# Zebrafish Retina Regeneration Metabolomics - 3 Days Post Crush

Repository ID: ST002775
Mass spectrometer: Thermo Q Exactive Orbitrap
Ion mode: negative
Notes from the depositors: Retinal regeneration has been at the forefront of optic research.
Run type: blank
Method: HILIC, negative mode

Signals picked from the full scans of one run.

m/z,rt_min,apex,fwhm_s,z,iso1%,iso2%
189.881,4.86,3.1e4,21,-,-,-
159.892,4.86,2.3e4,6,-,-,-
408.887,4.86,2.2e4,15,-,-,-
162.086,4.88,2.6e4,10,-,-,-
225.062,4.88,2.6e4,27,-,-,-
291.894,4.90,1.1e5,45,-,-,-
172.105,4.90,3.6e4,99,-,-,-
137.891,4.90,3.3e4,22,-,-,-
134.024,4.90,2.5e4,23,-,-,-
447.887,4.91,3.4e4,43,-,-,-
450.822,4.91,2.7e4,10,-,-,-
132.953,4.93,7.3e4,36,-,-,-
116.941,4.93,4.4e4,13,-,-,-
375.895,4.93,2.8e4,7,-,-,-
426.789,4.95,4.4e4,37,-,-,-
468.838,4.95,4.0e4,32,-,-,-
368.818,4.95,3.3e4,31,-,-,-
163.003,4.95,2.5e4,55,-,-,-
139.039,4.95,2.1e4,17,-,-,-
446.889,4.97,2.3e4,29,-,-,-
194.955,4.97,2.2e4,8,-,-,-
179.071,4.98,2.6e4,12,-,-,-
317.983,4.98,2.5e4,21,-,-,-
338.796,5.00,3.2e4,17,-,-,-
113.925,5.02,1.8e5,5,-,-,-
145.923,5.02,1.5e5,4,-,-,-
117.918,5.02,1.1e5,5,-,-,-
212.929,5.02,7.6e4,31,-,-,-
100.932,5.02,4.8e4,35,-,-,-
163.039,5.02,3.9e4,68,-,-,-
208.950,5.02,2.6e4,37,-,-,-
91.003,5.04,1.8e5,6,-,-,-
211.931,5.04,7.4e4,37,-,-,-
340.797,5.04,4.6e4,36,-,-,-
193.911,5.04,2.9e4,26,-,-,-
177.903,5.04,2.7e4,22,-,-,-
159.893,5.04,2.5e4,13,-,-,-
336.952,5.04,2.5e4,21,-,-,-
209.004,5.05,2.5e4,4,-,-,-
315.849,5.05,2.2e4,9,-,-,-
252.884,5.05,2.2e4,7,-,-,-
174.992,5.07,5.0e4,36,-,-,-
140.025,5.07,2.7e4,8,-,-,-
335.952,5.09,1.2e5,37,-,-,-
446.849,5.09,6.7e4,31,1,36,39
176.895,5.09,4.0e4,52,-,-,-
139.014,5.09,3.0e4,15,-,-,-
317.942,5.09,2.2e4,9,-,-,-
274.880,5.11,2.0e5,38,1,17,-
428.839,5.11,1.7e5,32,-,-,-
196.904,5.11,1.7e5,50,-,-,-
364.890,5.11,1.6e5,28,1,19,45
270.889,5.11,1.5e5,44,-,-,-
391.909,5.11,1.2e5,27,-,-,-
289.909,5.11,4.4e4,35,-,-,-
346.879,5.11,4.4e4,26,-,-,-
158.942,5.11,4.3e4,17,-,-,-
332.851,5.11,3.2e4,21,-,-,-
172.961,5.11,3.1e4,12,-,-,-
147.092,5.11,2.6e4,6,-,-,-
328.959,5.11,2.3e4,8,-,-,-
349.864,5.12,1.0e5,65,-,-,-
512.840,5.12,2.8e4,14,-,-,-
237.978,5.12,2.8e4,10,-,-,-
273.892,5.14,9.6e4,45,-,-,-
394.961,5.14,5.7e4,44,-,-,-
448.826,5.14,5.3e4,35,-,-,-
128.017,5.14,4.9e4,43,-,-,-
125.035,5.14,2.8e4,8,-,-,-
162.086,5.14,2.8e4,7,-,-,-
136.862,5.14,2.1e4,7,-,-,-
135.103,5.16,3.3e4,34,-,-,-
152.043,5.16,2.5e4,7,-,-,-
247.171,5.16,2.2e4,14,-,-,-
330.957,5.16,2.0e4,6,-,-,-
270.927,5.18,6.9e4,34,-,-,-
294.889,5.18,5.3e4,32,-,-,-
219.977,5.18,4.3e4,37,-,-,-
158.090,5.18,3.8e4,64,-,-,-
181.991,5.18,3.2e4,38,-,-,-
233.983,5.18,2.8e4,24,-,-,-
173.045,5.18,2.4e4,16,-,-,-
428.785,5.18,2.4e4,16,-,-,-
91.029,5.19,1.2e5,5,-,-,-
116.042,5.19,8.7e4,72,-,-,-
426.844,5.19,5.4e4,37,-,-,-
330.902,5.19,3.5e4,30,-,-,-
510.848,5.19,3.3e4,18,-,-,-
147.029,5.19,3.0e4,26,-,-,-
427.842,5.19,2.9e4,37,-,-,-
251.149,5.19,2.3e4,13,-,-,-
138.987,5.19,2.2e4,13,-,-,-
165.019,5.21,8.9e4,47,-,-,-
390.915,5.21,7.8e4,32,-,-,-
127.049,5.21,5.4e4,54,-,-,-
429.838,5.21,3.9e4,34,-,-,-
168.030,5.21,3.0e4,63,-,-,-
126.904,5.21,2.6e4,13,-,-,-
412.951,5.21,2.5e4,20,-,-,-
375.895,5.23,3.3e4,20,-,-,-
257.016,5.23,3.1e4,17,-,-,-
116.935,5.23,2.9e4,46,-,-,-
203.056,5.23,2.7e4,34,-,-,-
83.049,5.23,2.4e4,14,-,-,-
293.892,5.24,8.7e4,32,-,-,-
370.924,5.24,8.2e4,21,-,-,-
366.822,5.24,5.7e4,40,-,-,-
408.871,5.24,5.5e4,30,-,-,-
172.961,5.24,3.7e4,12,-,-,-
316.925,5.24,2.7e4,19,-,-,-
133.076,5.24,2.1e4,8,-,-,-
234.970,5.24,2.0e4,12,-,-,-
89.025,5.24,1.9e4,9,-,-,-
196.994,5.26,2.3e5,38,-,-,-
218.006,5.26,1.8e5,53,-,-,-
256.961,5.26,1.4e5,28,-,-,-
312.899,5.26,1.4e5,34,-,-,-
330.948,5.26,6.5e4,35,-,-,-
122.024,5.26,5.7e4,128,-,-,-
212.928,5.26,5.4e4,9,-,-,-
393.905,5.26,3.6e4,23,-,-,-
450.881,5.26,3.3e4,30,-,-,-
139.003,5.26,3.3e4,65,-,-,-
154.061,5.26,2.8e4,23,-,-,-
134.024,5.26,2.6e4,17,-,-,-
157.976,5.26,2.3e4,14,-,-,-
237.950,5.28,1.1e5,39,-,-,-
201.025,5.28,1.0e5,51,-,-,-
334.939,5.28,5.5e4,36,-,-,-
159.893,5.28,4.1e4,25,-,-,-
255.881,5.28,3.5e4,32,-,-,-
201.113,5.28,2.0e4,8,-,-,-
234.922,5.30,2.4e5,36,-,-,-
311.902,5.30,2.1e5,32,-,-,-
99.925,5.30,1.9e5,8,-,-,-
374.895,5.30,1.3e5,27,-,-,-
430.869,5.30,5.6e4,45,-,-,-
194.901,5.30,4.5e4,8,-,-,-
144.066,5.30,3.9e4,41,-,-,-
474.855,5.30,3.5e4,20,-,-,-
373.898,5.30,3.4e4,22,-,-,-
332.885,5.30,3.0e4,20,-,-,-
187.134,5.30,2.8e4,35,-,-,-
238.949,5.30,2.5e4,12,-,-,-
247.171,5.30,2.5e4,10,-,-,-
139.039,5.30,2.3e4,13,-,-,-
78.918,5.30,2.2e4,12,-,-,-
196.902,5.31,2.0e5,51,-,-,-
91.029,5.31,1.3e5,12,-,-,-
434.862,5.31,1.0e5,36,-,-,-
392.906,5.31,1.0e5,28,-,-,-
295.921,5.31,5.0e4,34,-,-,-
452.906,5.31,5.0e4,25,-,-,-
130.086,5.31,4.9e4,59,-,-,-
330.893,5.31,4.7e4,32,-,-,-
490.874,5.31,4.0e4,34,-,-,-
221.082,5.31,4.0e4,91,-,-,-
125.023,5.31,3.8e4,177,-,-,-
193.098,5.31,2.5e4,17,-,-,-
287.912,5.33,1.2e5,35,-,-,-
315.928,5.33,1.1e5,30,-,-,-
310.957,5.33,9.4e4,24,-,-,-
352.930,5.33,7.3e4,29,-,-,-
102.027,5.33,4.2e4,62,-,-,-
197.994,5.33,3.2e4,19,-,-,-
472.918,5.33,3.0e4,20,-,-,-
225.062,5.33,3.0e4,18,-,-,-
550.841,5.33,2.5e4,8,-,-,-
177.903,5.33,2.4e4,14,-,-,-
116.930,5.35,2.2e5,14,-,-,-
220.996,5.35,6.3e4,51,-,-,-
374.993,5.35,5.8e4,39,-,-,-
274.888,5.35,5.6e4,49,-,-,-
412.897,5.35,4.6e4,26,-,-,-
134.091,5.35,3.0e4,22,-,-,-
98.971,5.35,2.6e4,7,-,-,-
80.916,5.35,2.4e4,5,-,-,-
151.005,5.35,2.1e4,8,-,-,-
238.976,5.35,1.9e4,17,-,-,-
130.058,5.37,5.9e4,64,-,-,-
293.946,5.37,5.8e4,22,-,-,-
474.969,5.37,4.4e4,32,-,-,-
232.976,5.37,3.3e4,35,-,-,-
338.796,5.37,3.2e4,7,-,-,-
317.849,5.37,3.1e4,12,-,-,-
162.086,5.37,2.7e4,22,-,-,-
236.871,5.38,1.7e5,17,-,-,-
370.903,5.38,1.1e5,49,-,-,-
318.849,5.38,9.5e4,8,-,-,-
393.964,5.38,9.0e4,25,-,-,-
371.900,5.38,8.2e4,26,-,-,-
130.050,5.38,6.5e4,37,-,-,-
192.955,5.38,6.3e4,28,-,-,-
315.849,5.38,5.9e4,13,-,-,-
312.850,5.38,5.7e4,8,-,-,-
372.898,5.38,5.2e4,24,-,-,-
136.040,5.38,4.1e4,76,-,-,-
164.895,5.38,4.0e4,16,-,-,-
143.034,5.38,3.8e4,65,-,-,-
136.936,5.38,3.7e4,36,-,-,-
